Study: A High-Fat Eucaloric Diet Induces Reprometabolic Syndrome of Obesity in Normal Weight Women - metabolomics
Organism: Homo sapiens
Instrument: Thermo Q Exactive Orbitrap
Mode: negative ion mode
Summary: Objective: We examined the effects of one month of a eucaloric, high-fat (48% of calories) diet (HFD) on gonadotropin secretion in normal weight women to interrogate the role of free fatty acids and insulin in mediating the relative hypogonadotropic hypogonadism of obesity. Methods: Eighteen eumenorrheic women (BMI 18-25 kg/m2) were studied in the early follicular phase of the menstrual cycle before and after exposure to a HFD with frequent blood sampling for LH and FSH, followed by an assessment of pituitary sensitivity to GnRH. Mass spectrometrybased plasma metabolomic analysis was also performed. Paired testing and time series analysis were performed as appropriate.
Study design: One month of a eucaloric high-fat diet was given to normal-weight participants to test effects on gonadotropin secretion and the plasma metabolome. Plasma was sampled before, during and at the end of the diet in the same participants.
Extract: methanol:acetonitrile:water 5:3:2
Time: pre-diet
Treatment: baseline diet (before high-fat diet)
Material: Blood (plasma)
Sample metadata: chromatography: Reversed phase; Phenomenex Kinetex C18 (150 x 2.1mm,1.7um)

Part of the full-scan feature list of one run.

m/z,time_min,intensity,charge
622.335,1.94,1.7e5,-
156.066,1.94,1.5e5,-
305.216,1.94,1.4e5,-
441.253,1.94,1.1e5,-
305.033,1.94,9.9e4,-
255.160,1.94,8.9e4,-
183.012,1.94,6.7e4,-
393.172,1.94,6.4e4,-
329.197,1.94,5.5e4,-
108.005,1.94,5.0e4,-
136.039,1.94,4.9e4,-
277.148,1.94,4.4e4,-
209.102,1.94,2.2e5,-
162.099,1.94,2.1e5,-
782.499,1.94,1.8e5,-
253.093,1.94,1.5e5,-
189.078,1.94,1.4e5,-
163.096,1.94,1.4e5,-
313.115,1.94,1.3e5,-
367.216,1.94,1.1e5,-
151.039,1.94,1.1e5,-
597.306,1.94,1.0e5,-
530.302,1.94,8.8e4,-
636.351,1.94,8.5e4,-
299.259,1.94,8.2e4,-
720.897,1.94,7.9e4,-
183.067,1.94,7.6e4,-
67.029,1.94,7.2e4,-
251.113,1.94,7.0e4,-
158.071,1.94,6.9e4,-
205.107,1.94,6.4e4,-
284.107,1.94,6.3e4,-
216.089,1.94,6.3e4,-
138.909,1.94,5.9e4,-
180.077,1.94,5.8e4,-
857.676,1.94,5.6e4,-
161.913,1.94,5.1e4,-
349.205,1.94,5.1e4,-
156.998,1.94,5.0e4,-
141.066,1.94,4.7e4,-
208.105,1.95,2.4e5,1
528.310,1.95,7.7e4,-
229.181,1.95,7.6e4,-
183.102,1.95,7.2e4,-
613.264,1.95,5.4e4,-
165.091,1.95,3.9e5,-
201.149,1.95,1.7e5,-
331.192,1.95,1.2e5,-
760.513,1.95,9.6e4,-
160.051,1.95,9.2e4,-
187.062,1.95,8.0e4,-
212.094,1.95,8.0e4,-
422.229,1.95,7.9e4,-
156.056,1.95,7.4e4,-
449.255,1.95,7.4e4,-
303.200,1.95,6.2e4,-
295.086,1.95,6.1e4,-
623.339,1.95,5.3e4,-
166.993,1.95,5.2e4,-
638.368,1.95,4.1e4,-
307.195,1.96,4.2e5,1
297.120,1.96,3.4e5,-
337.206,1.96,3.3e5,-
162.103,1.96,2.6e5,-
747.567,1.96,1.9e5,1
856.512,1.96,1.8e5,1
223.125,1.96,1.7e5,-
92.727,1.96,1.6e5,-
500.279,1.96,1.5e5,-
850.525,1.96,1.4e5,1
807.502,1.96,1.3e5,-
761.582,1.96,1.3e5,1
588.331,1.96,1.1e5,-
783.502,1.96,8.4e4,-
92.839,1.96,8.2e4,-
602.347,1.96,8.0e4,-
734.498,1.96,7.8e4,-
373.242,1.96,7.3e4,-
652.384,1.96,6.0e4,-
92.503,1.96,5.2e4,-
150.001,1.96,2.8e5,-
238.097,1.96,6.2e4,-
854.496,1.96,5.6e4,-
213.149,1.97,2.9e5,-
199.133,1.97,1.7e5,-
381.232,1.97,1.4e5,-
786.530,1.97,8.0e4,-
333.208,1.98,2.6e5,-
161.035,1.98,1.2e5,-
224.121,1.98,8.0e4,-
353.217,1.98,7.4e4,-
127.014,1.98,5.4e4,-
351.220,1.98,1.2e5,-
197.081,1.98,4.6e4,-
283.192,1.99,2.3e5,-
321.211,1.99,1.1e5,-
425.258,1.99,6.9e4,-
590.347,1.99,6.4e4,-
419.230,1.99,5.1e4,-
525.283,1.99,5.1e4,-
